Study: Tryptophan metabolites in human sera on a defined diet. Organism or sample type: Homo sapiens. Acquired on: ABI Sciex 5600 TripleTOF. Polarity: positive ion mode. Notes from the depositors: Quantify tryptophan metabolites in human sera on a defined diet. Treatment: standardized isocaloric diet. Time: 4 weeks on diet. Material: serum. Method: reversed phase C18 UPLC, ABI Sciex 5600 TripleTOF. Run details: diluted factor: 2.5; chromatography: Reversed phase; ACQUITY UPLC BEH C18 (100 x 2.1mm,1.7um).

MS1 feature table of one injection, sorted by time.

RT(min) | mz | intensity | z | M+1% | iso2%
1.42 | 373.147 | 7.8e1 | - | - | -
1.42 | 137.146 | 2.8e1 | - | - | -
1.46 | 152.073 | 3.2e2 | - | - | -
1.46 | 198.143 | 1.7e2 | - | - | -
1.46 | 306.115 | 1.6e2 | - | - | -
1.46 | 231.109 | 8.1e1 | - | - | -
1.46 | 183.128 | 7.5e1 | - | - | -
1.46 | 56.015 | 3.8e1 | - | - | -
1.54 | 75.049 | 7.3e1 | - | - | -
1.54 | 282.310 | 5.0e1 | - | - | -
1.57 | 186.076 | 7.4e2 | - | - | -
1.57 | 277.250 | 7.2e2 | - | - | -
1.57 | 391.330 | 5.3e2 | - | - | -
1.57 | 353.363 | 4.1e2 | - | - | -
1.57 | 352.352 | 4.0e2 | - | - | -
1.57 | 225.282 | 3.7e2 | - | - | -
1.57 | 127.051 | 3.6e2 | - | - | -
1.57 | 215.040 | 3.0e2 | - | - | -
1.57 | 241.279 | 3.0e2 | - | - | -
1.57 | 465.504 | 2.9e2 | - | - | -
1.57 | 149.106 | 2.8e2 | - | - | -
1.57 | 158.097 | 2.7e2 | - | - | -
1.57 | 198.137 | 2.7e2 | - | - | -
1.57 | 131.066 | 2.7e2 | - | - | -
1.57 | 155.096 | 2.6e2 | - | - | -
1.57 | 372.147 | 2.6e2 | - | - | -
1.57 | 279.123 | 2.6e2 | - | - | -
1.57 | 253.208 | 2.6e2 | - | - | -
1.57 | 139.015 | 2.5e2 | - | - | -
1.57 | 145.062 | 2.5e2 | - | - | -
1.57 | 313.181 | 2.2e2 | - | - | -
1.57 | 195.134 | 2.1e2 | - | - | -
1.57 | 129.030 | 2.1e2 | - | - | -
1.57 | 111.053 | 2.1e2 | - | - | -
1.57 | 355.152 | 1.9e2 | - | - | -
1.57 | 354.362 | 1.9e2 | - | - | -
1.57 | 383.339 | 1.9e2 | - | - | -
1.57 | 171.098 | 1.8e2 | - | - | -
1.57 | 201.977 | 1.7e2 | - | - | -
1.57 | 170.136 | 1.6e2 | - | - | -
1.57 | 234.118 | 1.6e2 | - | - | -
1.57 | 187.126 | 1.5e2 | - | - | -
1.57 | 115.084 | 1.5e2 | - | - | -
1.57 | 194.139 | 1.4e2 | - | - | -
1.57 | 297.292 | 1.4e2 | - | - | -
1.57 | 102.100 | 1.4e2 | - | - | -
1.57 | 101.032 | 1.4e2 | - | - | -
1.57 | 232.203 | 1.4e2 | - | - | -
1.57 | 119.059 | 1.3e2 | - | - | -
1.57 | 114.101 | 1.3e2 | - | - | -
1.57 | 113.972 | 1.3e2 | - | - | -
1.57 | 141.176 | 1.3e2 | - | - | -
1.57 | 100.120 | 1.2e2 | - | - | -
1.57 | 395.377 | 1.1e2 | - | - | -
1.57 | 171.166 | 1.1e2 | - | - | -
1.57 | 384.350 | 1.1e2 | - | - | -
1.57 | 121.112 | 1.1e2 | - | - | -
1.57 | 235.124 | 9.4e1 | - | - | -
1.57 | 81.040 | 8.6e1 | - | - | -
1.57 | 147.129 | 8.3e1 | - | - | -
1.57 | 113.143 | 8.0e1 | - | - | -
1.57 | 115.049 | 7.3e1 | - | - | -
1.57 | 123.127 | 6.1e1 | - | - | -
1.57 | 107.094 | 4.9e1 | - | - | -
1.57 | 109.074 | 3.4e1 | - | - | -
1.61 | 194.113 | 1.5e2 | - | - | -
1.61 | 109.038 | 1.2e2 | - | - | -
1.61 | 111.017 | 1.0e2 | - | - | -
1.61 | 185.112 | 7.5e1 | - | - | -
1.61 | 211.165 | 6.5e1 | - | - | -
1.61 | 57.037 | 3.0e1 | - | - | -
1.61 | 78.784 | 2.6e1 | - | - | -
1.65 | 209.114 | 1.7e2 | - | - | -
1.65 | 221.116 | 1.6e2 | - | - | -
1.65 | 167.090 | 1.1e2 | - | - | -
1.65 | 169.113 | 9.4e1 | - | - | -
1.65 | 156.118 | 9.0e1 | - | - | -
1.65 | 87.051 | 8.9e1 | - | - | -
1.65 | 184.114 | 6.2e1 | - | - | -
1.69 | 136.053 | 1.7e2 | - | - | -
1.69 | 69.038 | 3.8e1 | - | - | -
1.69 | 57.073 | 3.4e1 | - | - | -
1.77 | 83.066 | 5.2e1 | - | - | -
1.77 | 60.084 | 2.6e1 | - | - | -
1.80 | 153.080 | 8.7e2 | - | - | -
1.80 | 221.179 | 2.2e2 | - | - | -
1.80 | 130.084 | 1.8e2 | - | - | -
1.80 | 271.124 | 1.4e2 | - | - | -
1.80 | 90.061 | 1.3e2 | - | - | -
1.80 | 159.128 | 1.1e2 | - | - | -
1.80 | 199.128 | 1.0e2 | - | - | -
1.80 | 135.057 | 9.0e1 | - | - | -
1.80 | 163.091 | 9.0e1 | - | - | -
1.80 | 115.062 | 7.2e1 | - | - | -
1.80 | 127.086 | 5.6e1 | - | - | -
1.80 | 130.133 | 4.8e1 | - | - | -
1.80 | 123.053 | 4.3e1 | - | - | -
1.80 | 147.056 | 2.8e1 | - | - | -
1.84 | 129.081 | 6.6e2 | - | - | -
1.84 | 100.084 | 4.9e2 | - | - | -
1.84 | 82.071 | 9.3e1 | - | - | -
1.84 | 113.069 | 5.4e1 | - | - | -
1.88 | 313.180 | 2.7e2 | - | - | -
1.88 | 367.194 | 2.6e2 | - | - | -
1.88 | 369.395 | 2.1e2 | - | - | -
1.88 | 110.070 | 2.0e2 | - | - | -
1.88 | 327.115 | 2.0e2 | - | - | -
1.88 | 143.096 | 1.6e2 | - | - | -
1.88 | 127.064 | 1.5e2 | - | - | -
1.88 | 95.093 | 1.5e2 | - | - | -
1.88 | 142.098 | 1.3e2 | - | - | -
1.88 | 169.212 | 1.2e2 | - | - | -
1.88 | 141.177 | 1.1e2 | - | - | -
1.88 | 185.108 | 1.0e2 | - | - | -
1.88 | 224.093 | 9.1e1 | - | - | -
1.88 | 160.112 | 9.0e1 | - | - | -
1.88 | 134.085 | 8.2e1 | - | - | -
1.88 | 165.107 | 7.8e1 | - | - | -
1.88 | 219.126 | 7.5e1 | - | - | -
1.88 | 149.947 | 7.5e1 | - | - | -
1.88 | 139.051 | 7.2e1 | - | - | -
1.88 | 137.072 | 7.1e1 | - | - | -
1.88 | 159.061 | 5.1e1 | - | - | -
1.88 | 158.169 | 4.6e1 | - | - | -
1.88 | 121.074 | 4.5e1 | - | - | -
1.88 | 113.032 | 4.5e1 | - | - | -
1.92 | 148.947 | 4.1e2 | - | - | -
1.92 | 131.942 | 2.3e2 | - | - | -
1.92 | 150.943 | 1.9e2 | - | - | -
1.92 | 59.053 | 1.8e2 | - | - | -
1.92 | 88.082 | 1.4e2 | - | - | -
1.92 | 146.095 | 8.1e1 | - | - | -
1.92 | 108.053 | 6.2e1 | - | - | -
1.92 | 125.071 | 5.3e1 | - | - | -
1.92 | 112.050 | 4.3e1 | - | - | -
1.92 | 97.073 | 3.8e1 | - | - | -
1.92 | 76.045 | 3.6e1 | - | - | -
1.96 | 140.105 | 5.8e2 | - | - | -
1.96 | 107.916 | 3.9e2 | - | - | -
1.96 | 133.942 | 3.8e2 | - | - | -
1.96 | 98.992 | 3.5e2 | - | - | -
1.96 | 153.142 | 2.7e2 | - | - | -
1.96 | 137.935 | 2.5e2 | - | - | -
1.96 | 85.109 | 2.0e2 | - | - | -
1.96 | 141.083 | 1.3e2 | - | - | -
2.00 | 135.939 | 1.5e2 | - | - | -
2.03 | 162.075 | 3.9e2 | - | - | -
2.03 | 371.144 | 3.6e2 | - | - | -
2.03 | 145.045 | 3.4e2 | - | - | -
2.03 | 136.088 | 3.3e2 | - | - | -
2.03 | 94.073 | 2.7e2 | - | - | -
2.03 | 146.073 | 2.6e2 | - | - | -
2.03 | 158.035 | 2.2e2 | - | - | -
2.03 | 367.343 | 1.9e2 | - | - | -
2.03 | 158.133 | 1.7e2 | - | - | -
2.03 | 180.120 | 1.6e2 | - | - | -
2.03 | 150.069 | 1.4e2 | - | - | -
2.03 | 113.116 | 1.4e2 | - | - | -
2.03 | 211.131 | 1.4e2 | - | - | -
2.03 | 193.143 | 1.4e2 | - | - | -
2.03 | 174.072 | 1.3e2 | - | - | -
2.03 | 141.106 | 1.2e2 | - | - | -
2.03 | 172.150 | 1.1e2 | - | - | -
2.03 | 200.111 | 1.0e2 | - | - | -
2.03 | 383.335 | 9.9e1 | - | - | -
2.03 | 146.041 | 9.4e1 | - | - | -
2.03 | 85.035 | 9.3e1 | - | - | -
2.03 | 90.910 | 9.2e1 | - | - | -
2.03 | 202.130 | 9.2e1 | - | - | -
2.03 | 161.111 | 8.2e1 | - | - | -
2.03 | 188.148 | 6.9e1 | - | - | -
2.03 | 124.050 | 6.8e1 | - | - | -
2.03 | 126.102 | 6.5e1 | - | - | -
2.03 | 163.102 | 6.4e1 | - | - | -
2.03 | 122.072 | 6.4e1 | - | - | -
2.03 | 115.096 | 6.2e1 | - | - | -
2.03 | 97.109 | 6.0e1 | - | - | -
2.03 | 139.089 | 5.1e1 | - | - | -
2.03 | 167.124 | 4.7e1 | - | - | -
2.03 | 121.040 | 4.2e1 | - | - | -
2.07 | 271.293 | 1.1e2 | - | - | -
2.07 | 133.040 | 5.6e1 | - | - | -
2.07 | 104.079 | 4.4e1 | - | - | -
2.07 | 131.129 | 3.8e1 | - | - | -
2.11 | 173.095 | 2.5e2 | - | - | -
2.11 | 215.141 | 1.5e2 | - | - | -
2.11 | 192.053 | 1.4e2 | - | - | -
2.11 | 87.950 | 8.9e1 | - | - | -
2.11 | 126.034 | 8.5e1 | - | - | -
2.11 | 200.095 | 8.5e1 | - | - | -
2.11 | 147.059 | 5.4e1 | - | - | -
2.11 | 115.086 | 4.8e1 | - | - | -
2.15 | 262.042 | 3.4e2 | - | - | -
2.15 | 189.026 | 2.2e2 | - | - | -
2.15 | 247.987 | 1.9e2 | - | - | -
2.15 | 155.017 | 1.9e2 | - | - | -
2.15 | 171.166 | 1.6e2 | - | - | -
2.15 | 203.124 | 8.1e1 | - | - | -
2.19 | 203.992 | 2.4e2 | - | - | -
2.19 | 175.993 | 1.6e2 | - | - | -
